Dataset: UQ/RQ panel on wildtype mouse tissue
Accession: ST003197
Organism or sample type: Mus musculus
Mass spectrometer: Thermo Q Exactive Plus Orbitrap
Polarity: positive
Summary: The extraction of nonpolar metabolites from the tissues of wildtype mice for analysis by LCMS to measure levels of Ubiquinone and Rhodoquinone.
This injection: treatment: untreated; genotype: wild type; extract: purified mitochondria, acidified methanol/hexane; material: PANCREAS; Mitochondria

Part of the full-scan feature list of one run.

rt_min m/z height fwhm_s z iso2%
5.28 811.575 2.4e4 15 - -
5.28 798.714 2.1e4 4 - -
5.29 773.617 3.7e4 6 - -
5.29 688.519 3.6e4 29 - -
5.29 783.702 2.9e4 17 1 38
5.29 906.810 2.7e4 10 - -
5.29 774.597 2.6e4 6 - -
5.29 970.764 2.6e4 5 - -
5.29 883.757 2.5e4 5 - -
5.29 736.686 2.4e4 17 - -
5.29 691.660 2.3e4 11 - -
5.29 699.615 2.3e4 8 - -
5.29 864.775 2.2e4 10 - -
5.29 601.609 2.1e4 8 - -
5.30 942.761 3.7e4 3 1 -
5.30 769.679 3.5e4 26 - -
5.30 833.587 2.4e4 4 - -
5.30 813.708 2.2e4 10 - -
5.30 790.586 2.1e4 6 - -
5.31 655.601 6.4e4 6 - -
5.31 893.712 4.0e4 4 - -
5.31 750.525 3.7e4 22 - -
5.31 702.661 2.8e4 5 - -
5.31 896.722 2.7e4 4 - -
5.31 656.621 2.6e4 6 - -
5.31 790.596 2.1e4 6 - -
5.31 949.697 2.1e4 6 1 -
5.32 945.756 3.3e4 8 - -
5.32 848.280 2.3e4 3 1 -
5.32 836.581 2.2e4 4 - -
5.32 850.264 2.1e4 5 1 -
5.33 681.666 3.0e4 10 - -
5.33 808.569 2.1e4 6 - -
5.34 944.741 4.5e4 12 - -
5.35 666.696 7.5e4 9 1 -
5.35 720.686 3.5e4 11 1 -
5.35 751.516 2.8e4 5 - -
5.36 680.656 4.9e4 12 - -
5.36 798.692 2.5e4 7 - -
5.37 688.515 3.2e4 9 - -
